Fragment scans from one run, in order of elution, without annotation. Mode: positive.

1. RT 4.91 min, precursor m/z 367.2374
```
119.0234 Th / 3
130.9742 Th / 12
148.9884 Th / 5
157.0789 Th / 3
167.0041 Th / 5
197.1080 Th / 4
367.2362 Th / 100
```

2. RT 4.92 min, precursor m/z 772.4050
```
129.0764 Th / 6
311.1608 Th / 5
508.2085 Th / 5
523.4755 Th / 6
543.2291 Th / 8
551.7560 Th / 9
573.7582 Th / 9
574.2567 Th / 7
659.2917 Th / 7
660.7993 Th / 5
742.3803 Th / 5
749.8846 Th / 5
750.3912 Th / 20
750.8965 Th / 21
758.4160 Th / 5
758.9032 Th / 5
759.3864 Th / 5
763.8910 Th / 10
764.3832 Th / 5
772.4021 Th / 100
```

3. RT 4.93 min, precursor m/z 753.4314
```
70.0295 Th / 16
84.0108 Th / 7
86.0632 Th / 9
102.0248 Th / 35
115.0580 Th / 52
136.0499 Th / 30
169.1144 Th / 6
198.1043 Th / 24
226.1016 Th / 100
227.1035 Th / 14
231.0810 Th / 23
264.1241 Th / 6
268.2487 Th / 28
370.2865 Th / 20
371.2878 Th / 8
380.2713 Th / 11
389.1734 Th / 14
390.1797 Th / 6
398.2835 Th / 45
399.2873 Th / 12
512.3642 Th / 9
546.2709 Th / 8
554.7856 Th / 33
555.2868 Th / 22
555.7881 Th / 7
607.3113 Th / 6
620.3085 Th / 6
637.3312 Th / 12
703.8985 Th / 9
704.3937 Th / 8
739.4297 Th / 7
739.9356 Th / 8
744.4280 Th / 13
744.9217 Th / 11
745.4169 Th / 6
753.4296 Th / 31
```

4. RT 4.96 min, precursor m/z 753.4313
```
70.0300 Th / 20
86.0630 Th / 10
102.0247 Th / 35
115.0575 Th / 74
136.0504 Th / 54
198.1047 Th / 25
203.0835 Th / 12
226.1020 Th / 100
227.1026 Th / 29
231.0806 Th / 15
244.1135 Th / 10
249.1449 Th / 12
268.2503 Th / 43
269.2532 Th / 10
330.1576 Th / 11
344.1550 Th / 13
370.2894 Th / 31
380.2745 Th / 12
389.1770 Th / 14
398.2828 Th / 80
399.2845 Th / 20
554.7822 Th / 41
555.2841 Th / 27
555.7933 Th / 11
588.8459 Th / 11
589.3476 Th / 13
620.3015 Th / 17
621.3151 Th / 10
703.8889 Th / 16
704.3974 Th / 16
739.4380 Th / 12
739.9331 Th / 20
740.4500 Th / 12
744.4250 Th / 16
744.9221 Th / 23
753.4324 Th / 47
```

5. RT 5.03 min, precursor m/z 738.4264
```
70.0287 Th / 6
102.0246 Th / 13
115.0070 Th / 9
115.0585 Th / 20
136.0504 Th / 10
137.0544 Th / 4
198.1044 Th / 8
226.1018 Th / 36
227.1026 Th / 6
230.1016 Th / 3
231.0827 Th / 4
247.0912 Th / 4
249.1449 Th / 6
340.2805 Th / 4
368.2706 Th / 12
369.2761 Th / 4
389.1732 Th / 10
390.1754 Th / 3
398.2803 Th / 3
412.2104 Th / 4
543.2441 Th / 3
554.7806 Th / 9
555.2966 Th / 5
556.2813 Th / 3
573.8408 Th / 3
621.3161 Th / 4
622.0244 Th / 4
637.3273 Th / 5
644.0120 Th / 100
645.0150 Th / 19
689.3944 Th / 3
724.4276 Th / 3
724.9219 Th / 3
735.4968 Th / 5
736.4843 Th / 3
738.4312 Th / 3
```

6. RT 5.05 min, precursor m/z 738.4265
```
70.0291 Th / 5
84.0119 Th / 3
86.0639 Th / 5
102.0243 Th / 6
115.0104 Th / 6
115.0594 Th / 7
136.0508 Th / 8
148.9859 Th / 3
183.1278 Th / 2
198.1043 Th / 4
226.1002 Th / 14
231.0809 Th / 2
244.1147 Th / 3
368.2695 Th / 7
381.2541 Th / 5
389.1755 Th / 4
412.2181 Th / 2
555.2846 Th / 3
573.8395 Th / 3
620.2952 Th / 3
637.3628 Th / 2
644.0114 Th / 100
645.0146 Th / 18
697.3674 Th / 2
735.4761 Th / 8
736.4810 Th / 3
738.4207 Th / 2
```

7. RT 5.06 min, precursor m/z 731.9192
```
70.0273 Th / 4
86.0642 Th / 5
102.0244 Th / 7
115.0099 Th / 9
115.0583 Th / 20
120.0533 Th / 4
130.9744 Th / 7
136.0504 Th / 11
141.0782 Th / 3
148.9865 Th / 4
186.1069 Th / 4
194.9798 Th / 4
198.1037 Th / 7
203.0838 Th / 3
211.1259 Th / 3
226.1025 Th / 16
227.0852 Th / 3
231.0808 Th / 3
263.1219 Th / 3
377.0102 Th / 11
382.2872 Th / 4
389.1743 Th / 3
473.2042 Th / 3
540.7639 Th / 3
541.2661 Th / 3
541.7686 Th / 3
622.0298 Th / 16
644.0092 Th / 100
645.0118 Th / 5
731.9163 Th / 5
```

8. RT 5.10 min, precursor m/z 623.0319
```
125.9640 Th / 5
269.9229 Th / 5
287.9347 Th / 4
289.9316 Th / 8
290.9134 Th / 5
291.9268 Th / 5
331.9432 Th / 14
333.9385 Th / 4
351.9508 Th / 8
353.9456 Th / 5
373.9557 Th / 5
393.9637 Th / 24
395.9602 Th / 4
413.9711 Th / 15
415.9666 Th / 15
455.9833 Th / 22
457.9790 Th / 8
475.9900 Th / 22
477.9856 Th / 41
478.9845 Th / 4
540.0035 Th / 100
541.0058 Th / 9
558.0146 Th / 34
623.0318 Th / 89
```

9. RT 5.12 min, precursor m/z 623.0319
```
269.9237 Th / 4
289.9312 Th / 7
290.9162 Th / 4
291.9253 Th / 4
311.9369 Th / 3
329.9466 Th / 4
331.9436 Th / 12
333.9397 Th / 4
351.9515 Th / 8
353.9468 Th / 4
373.9572 Th / 3
393.9641 Th / 22
395.9573 Th / 4
413.9711 Th / 15
415.9668 Th / 12
455.9823 Th / 20
457.9788 Th / 7
475.9897 Th / 21
477.9853 Th / 37
478.9843 Th / 4
540.0038 Th / 100
541.0066 Th / 9
558.0143 Th / 31
623.0319 Th / 86
```

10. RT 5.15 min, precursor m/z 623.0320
```
125.9640 Th / 4
269.9227 Th / 5
287.9367 Th / 4
289.9304 Th / 8
290.9156 Th / 5
291.9276 Th / 4
329.9485 Th / 5
331.9439 Th / 14
333.9394 Th / 4
351.9523 Th / 9
353.9475 Th / 5
373.9574 Th / 4
393.9640 Th / 22
413.9705 Th / 15
415.9667 Th / 15
455.9828 Th / 19
457.9780 Th / 6
475.9897 Th / 22
477.9852 Th / 39
540.0040 Th / 100
541.0063 Th / 10
558.0151 Th / 31
559.0187 Th / 4
623.0316 Th / 89
```

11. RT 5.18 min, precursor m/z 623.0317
```
269.9237 Th / 4
287.9348 Th / 4
289.9303 Th / 8
290.9137 Th / 4
329.9483 Th / 4
331.9438 Th / 11
351.9500 Th / 9
353.9476 Th / 4
373.9560 Th / 4
393.9640 Th / 21
395.9601 Th / 4
413.9702 Th / 13
415.9670 Th / 16
455.9843 Th / 19
457.9785 Th / 5
475.9904 Th / 20
477.9854 Th / 41
478.9857 Th / 4
540.0038 Th / 100
541.0067 Th / 10
558.0156 Th / 33
623.0312 Th / 92
```

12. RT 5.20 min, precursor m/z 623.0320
```
269.9244 Th / 4
287.9355 Th / 5
289.9298 Th / 8
291.9269 Th / 5
311.9356 Th / 4
331.9442 Th / 14
333.9404 Th / 4
351.9507 Th / 10
352.9357 Th / 4
353.9451 Th / 6
373.9548 Th / 5
391.9678 Th / 4
393.9641 Th / 26
395.9591 Th / 5
413.9702 Th / 17
415.9662 Th / 17
455.9830 Th / 20
457.9792 Th / 8
475.9902 Th / 24
477.9855 Th / 42
478.9824 Th / 4
540.0040 Th / 100
541.0065 Th / 9
558.0157 Th / 33
623.0317 Th / 92
```

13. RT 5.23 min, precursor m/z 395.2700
```
148.9920 Th / 1
197.1088 Th / 1
321.2252 Th / 2
355.2017 Th / 1
373.2184 Th / 1
395.2694 Th / 100
```

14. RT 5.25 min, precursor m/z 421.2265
```
112.9654 Th / 8
130.9770 Th / 68
146.9575 Th / 40
148.9892 Th / 33
167.0024 Th / 15
203.0257 Th / 17
221.0392 Th / 30
267.9284 Th / 10
321.1328 Th / 72
322.1388 Th / 9
354.9418 Th / 8
355.2083 Th / 9
415.9743 Th / 13
419.1760 Th / 12
421.2269 Th / 100
```

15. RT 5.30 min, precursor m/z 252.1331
```
81.0357 Th / 6
83.0522 Th / 3
92.9874 Th / 2
95.0523 Th / 8
97.0695 Th / 5
98.9445 Th / 7
100.9626 Th / 3
107.0540 Th / 3
110.0760 Th / 3
112.9618 Th / 15
116.9551 Th / 2
118.9748 Th / 5
122.0223 Th / 3
123.0887 Th / 7
130.9751 Th / 100
131.9777 Th / 3
134.9722 Th / 3
141.1019 Th / 11
148.9875 Th / 64
149.9960 Th / 3
152.9796 Th / 4
160.0765 Th / 3
165.1036 Th / 2
167.0004 Th / 31
168.0833 Th / 7
178.0966 Th / 3
183.1519 Th / 2
187.0954 Th / 14
195.0943 Th / 3
196.1040 Th / 6
200.1032 Th / 4
206.1027 Th / 3
215.1107 Th / 21
224.1136 Th / 6
```

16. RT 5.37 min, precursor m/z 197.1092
```
70.0292 Th / 52
72.0453 Th / 9
83.0181 Th / 6
98.0291 Th / 56
99.0326 Th / 6
100.0446 Th / 19
111.9986 Th / 12
114.0260 Th / 6
124.0857 Th / 49
137.0451 Th / 7
141.1140 Th / 14
153.0418 Th / 23
154.0493 Th / 100
169.1117 Th / 33
180.0835 Th / 6
197.1079 Th / 51
```

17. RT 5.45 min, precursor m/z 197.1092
```
70.0296 Th / 64
72.0456 Th / 20
98.0283 Th / 82
100.0438 Th / 14
109.0596 Th / 5
124.0844 Th / 63
125.0455 Th / 6
125.0881 Th / 6
126.0147 Th / 8
126.0509 Th / 7
141.1122 Th / 15
142.1126 Th / 7
152.0805 Th / 12
153.0426 Th / 25
154.0495 Th / 100
155.0501 Th / 9
169.1102 Th / 33
180.0822 Th / 10
197.1094 Th / 40
```

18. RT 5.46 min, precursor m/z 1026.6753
```
86.0642 Th / 7
199.1616 Th / 9
201.1077 Th / 5
227.1594 Th / 19
228.1644 Th / 5
229.1032 Th / 10
245.1703 Th / 9
314.2224 Th / 7
326.2350 Th / 9
328.1748 Th / 13
329.1813 Th / 5
342.2177 Th / 60
343.2213 Th / 14
360.2026 Th / 6
395.2617 Th / 5
437.3000 Th / 6
441.2647 Th / 48
442.2701 Th / 11
455.3063 Th / 100
456.3097 Th / 27
459.2787 Th / 13
550.3850 Th / 4
554.3556 Th / 9
555.3480 Th / 4
568.3938 Th / 78
569.3981 Th / 30
570.4017 Th / 4
572.3672 Th / 9
649.4498 Th / 5
667.4666 Th / 39
668.4642 Th / 16
669.4749 Th / 4
685.4490 Th / 71
686.4551 Th / 26
687.4543 Th / 6
782.4925 Th / 6
```

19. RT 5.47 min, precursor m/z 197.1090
```
68.0124 Th / 5
70.0295 Th / 51
71.0332 Th / 8
72.0459 Th / 17
98.0294 Th / 68
99.0335 Th / 6
100.0449 Th / 6
111.9968 Th / 7
124.0855 Th / 34
141.1143 Th / 13
153.0421 Th / 13
154.0498 Th / 100
155.0539 Th / 11
169.1113 Th / 37
195.0960 Th / 6
197.1081 Th / 41
```

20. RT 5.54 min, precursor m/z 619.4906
```
321.2294 Th / 100
322.2326 Th / 22
323.2357 Th / 3
331.9434 Th / 2
393.9634 Th / 4
413.9703 Th / 2
415.9658 Th / 2
455.9820 Th / 3
475.9892 Th / 4
477.9855 Th / 6
540.0042 Th / 18
558.0151 Th / 5
```

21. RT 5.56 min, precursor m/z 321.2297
```
95.0535 Th / 2
187.0441 Th / 2
219.1095 Th / 2
235.1046 Th / 2
321.2290 Th / 100
```

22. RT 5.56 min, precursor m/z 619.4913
```
321.2295 Th / 100
322.2332 Th / 22
323.2358 Th / 2
393.9636 Th / 4
413.9704 Th / 3
415.9651 Th / 3
455.9827 Th / 4
475.9890 Th / 4
477.9857 Th / 7
540.0038 Th / 19
558.0157 Th / 6
```

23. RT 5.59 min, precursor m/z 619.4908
```
321.2295 Th / 100
322.2325 Th / 22
323.2369 Th / 2
393.9631 Th / 3
455.9836 Th / 2
475.9884 Th / 3
477.9840 Th / 5
540.0041 Th / 13
558.0144 Th / 4
```

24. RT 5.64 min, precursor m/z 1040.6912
```
86.0633 Th / 6
199.1605 Th / 9
201.1031 Th / 5
227.1585 Th / 22
229.1007 Th / 6
245.1727 Th / 7
326.2332 Th / 10
328.1751 Th / 14
328.2373 Th / 6
342.1935 Th / 6
356.2343 Th / 70
357.2390 Th / 10
360.2053 Th / 7
413.2701 Th / 5
441.2656 Th / 53
442.2691 Th / 11
451.3137 Th / 6
459.2768 Th / 13
469.3235 Th / 100
470.3276 Th / 27
471.3252 Th / 5
526.3671 Th / 4
554.3540 Th / 13
572.3658 Th / 12
582.4109 Th / 82
583.4139 Th / 28
584.4125 Th / 6
663.4677 Th / 4
667.4393 Th / 7
681.4795 Th / 48
682.4817 Th / 19
683.4872 Th / 4
685.4498 Th / 79
686.4533 Th / 28
687.4574 Th / 9
909.5900 Th / 6
```

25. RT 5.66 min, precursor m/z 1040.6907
```
86.0634 Th / 12
199.1601 Th / 8
201.1027 Th / 5
227.1590 Th / 27
228.1632 Th / 5
245.1705 Th / 8
326.2344 Th / 12
328.1762 Th / 16
328.2406 Th / 8
342.1971 Th / 5
356.2346 Th / 82
357.2376 Th / 13
360.2057 Th / 7
413.2735 Th / 4
441.2644 Th / 49
442.2690 Th / 11
451.3107 Th / 6
455.2809 Th / 4
459.2762 Th / 8
469.3234 Th / 100
470.3263 Th / 28
471.3258 Th / 4
526.3560 Th / 4
554.3525 Th / 11
572.3622 Th / 13
582.4107 Th / 68
583.4147 Th / 21
584.4178 Th / 5
663.4697 Th / 5
667.4448 Th / 7
681.4811 Th / 33
682.4844 Th / 12
683.4879 Th / 4
685.4503 Th / 71
686.4541 Th / 29
687.4593 Th / 7
```

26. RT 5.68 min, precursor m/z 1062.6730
```
707.4379 Th / 5
739.4531 Th / 2
818.4901 Th / 4
819.4951 Th / 2
950.6071 Th / 1
1060.6539 Th / 4
1062.6743 Th / 100
```

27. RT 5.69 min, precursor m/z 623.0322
```
125.9644 Th / 4
269.9232 Th / 4
287.9342 Th / 4
289.9309 Th / 7
290.9156 Th / 5
291.9273 Th / 4
331.9451 Th / 11
333.9399 Th / 4
351.9516 Th / 9
353.9454 Th / 5
373.9582 Th / 4
393.9637 Th / 23
413.9720 Th / 15
415.9662 Th / 13
455.9823 Th / 20
457.9793 Th / 6
475.9896 Th / 22
477.9850 Th / 38
478.9837 Th / 4
540.0042 Th / 100
541.0084 Th / 10
558.0149 Th / 32
623.0319 Th / 87
```

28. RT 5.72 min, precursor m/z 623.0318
```
269.9235 Th / 4
287.9343 Th / 4
289.9315 Th / 6
290.9156 Th / 5
291.9254 Th / 5
331.9442 Th / 12
333.9417 Th / 4
351.9512 Th / 8
353.9474 Th / 6
373.9564 Th / 4
393.9635 Th / 23
413.9712 Th / 14
415.9671 Th / 14
455.9820 Th / 19
457.9792 Th / 6
475.9904 Th / 24
477.9860 Th / 38
540.0046 Th / 100
541.0070 Th / 11
558.0151 Th / 33
623.0316 Th / 93
```

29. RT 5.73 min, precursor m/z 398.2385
```
396.2184 Th / 7
398.2383 Th / 100
```

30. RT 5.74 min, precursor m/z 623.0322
```
269.9241 Th / 5
287.9352 Th / 5
289.9321 Th / 7
290.9163 Th / 4
311.9359 Th / 4
331.9446 Th / 13
333.9395 Th / 4
351.9507 Th / 8
373.9572 Th / 5
393.9644 Th / 25
413.9714 Th / 17
415.9669 Th / 16
455.9827 Th / 20
457.9785 Th / 6
475.9902 Th / 24
477.9858 Th / 40
478.9874 Th / 5
540.0037 Th / 100
541.0071 Th / 11
558.0151 Th / 35
623.0317 Th / 97
```

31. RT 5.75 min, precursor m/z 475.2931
```
174.9930 Th / 2
251.0314 Th / 97
252.0344 Th / 18
269.0410 Th / 4
307.0979 Th / 100
308.0998 Th / 16
309.0995 Th / 3
363.1631 Th / 80
364.1664 Th / 20
365.1678 Th / 3
419.2289 Th / 4
473.3004 Th / 2
473.3380 Th / 3
```

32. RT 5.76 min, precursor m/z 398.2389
```
131.0602 Th / 9
398.2377 Th / 100
```

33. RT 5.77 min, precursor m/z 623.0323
```
125.9641 Th / 4
269.9219 Th / 5
274.9183 Th / 4
287.9348 Th / 4
289.9317 Th / 7
290.9159 Th / 5
291.9279 Th / 5
309.9393 Th / 4
311.9360 Th / 3
329.9474 Th / 4
331.9437 Th / 12
333.9391 Th / 3
351.9514 Th / 9
353.9464 Th / 5
373.9540 Th / 4
391.9663 Th / 4
393.9633 Th / 21
395.9580 Th / 4
413.9713 Th / 14
415.9668 Th / 13
455.9820 Th / 19
457.9788 Th / 7
475.9895 Th / 24
477.9854 Th / 37
478.9803 Th / 4
540.0039 Th / 100
541.0051 Th / 9
558.0156 Th / 31
623.0318 Th / 81
```

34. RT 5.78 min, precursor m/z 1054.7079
```
86.0634 Th / 9
199.1617 Th / 6
201.1046 Th / 5
227.1587 Th / 24
228.1624 Th / 4
229.1026 Th / 6
245.1713 Th / 8
326.2341 Th / 12
328.1773 Th / 19
342.1913 Th / 4
342.2549 Th / 4
360.2064 Th / 6
370.2513 Th / 70
371.2551 Th / 13
441.2670 Th / 57
442.2703 Th / 14
455.2850 Th / 5
459.2765 Th / 14
465.3293 Th / 5
483.3404 Th / 100
484.3438 Th / 28
485.3456 Th / 6
554.3546 Th / 13
572.3661 Th / 13
578.4178 Th / 5
596.4266 Th / 84
597.4301 Th / 30
598.4295 Th / 5
667.4387 Th / 7
685.4503 Th / 87
686.4547 Th / 32
687.4585 Th / 7
695.4969 Th / 45
696.4999 Th / 18
697.5034 Th / 4
923.6148 Th / 6
```

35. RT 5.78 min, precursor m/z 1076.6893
```
596.4343 Th / 1
685.4418 Th / 1
707.4286 Th / 4
708.4324 Th / 2
725.4420 Th / 1
832.5109 Th / 2
833.5256 Th / 1
963.6072 Th / 2
964.5977 Th / 1
1074.6770 Th / 3
1076.6888 Th / 100
```

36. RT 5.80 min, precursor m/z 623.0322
```
125.9646 Th / 5
269.9233 Th / 5
287.9349 Th / 4
289.9313 Th / 7
290.9156 Th / 6
291.9271 Th / 4
311.9377 Th / 4
329.9487 Th / 4
331.9442 Th / 12
333.9410 Th / 4
351.9515 Th / 8
353.9464 Th / 5
373.9587 Th / 5
393.9639 Th / 24
395.9594 Th / 5
413.9711 Th / 18
415.9664 Th / 16
455.9830 Th / 22
457.9793 Th / 6
475.9889 Th / 23
477.9854 Th / 37
478.9799 Th / 4
540.0047 Th / 100
541.0074 Th / 10
558.0159 Th / 35
623.0325 Th / 91
```

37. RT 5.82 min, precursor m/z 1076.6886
```
707.4332 Th / 4
832.5095 Th / 2
833.5003 Th / 1
963.6119 Th / 1
964.6375 Th / 1
1074.6740 Th / 7
1076.6897 Th / 100
```

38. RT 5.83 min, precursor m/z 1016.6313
```
516.8113 Th / 1
707.4368 Th / 1
903.5411 Th / 1
1016.6315 Th / 100
```

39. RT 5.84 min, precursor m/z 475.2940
```
147.0925 Th / 2
250.9979 Th / 3
251.0322 Th / 100
252.0352 Th / 15
307.0980 Th / 81
308.1014 Th / 16
363.1637 Th / 60
364.1670 Th / 14
419.2292 Th / 3
420.2247 Th / 2
```

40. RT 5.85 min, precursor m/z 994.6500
```
86.0641 Th / 17
199.1614 Th / 9
201.1048 Th / 11
227.1588 Th / 36
229.1013 Th / 14
245.1694 Th / 17
310.1916 Th / 27
311.1913 Th / 10
326.2371 Th / 8
328.1786 Th / 29
342.1930 Th / 21
360.2043 Th / 12
395.2642 Th / 9
413.2716 Th / 8
423.2776 Th / 26
441.2719 Th / 47
442.2745 Th / 9
455.2847 Th / 8
459.2776 Th / 10
536.3640 Th / 15
554.3726 Th / 36
555.3748 Th / 10
572.3624 Th / 10
635.4401 Th / 9
653.4479 Th / 17
667.4462 Th / 16
669.4092 Th / 9
685.4496 Th / 100
686.4560 Th / 39
687.4580 Th / 9
768.4772 Th / 9
881.5591 Th / 18
895.5829 Th / 9
966.6545 Th / 12
976.6472 Th / 11
994.6483 Th / 80
```

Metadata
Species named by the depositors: Skin microbe isolates
MS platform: impact HD
Material: culture extract of skin isolate
Extract: SPE HLB, 100% MeOH elution
Medium: TSB
Setting: human skin isolate
Project: Human Skin Microbiome Isolates
Tags: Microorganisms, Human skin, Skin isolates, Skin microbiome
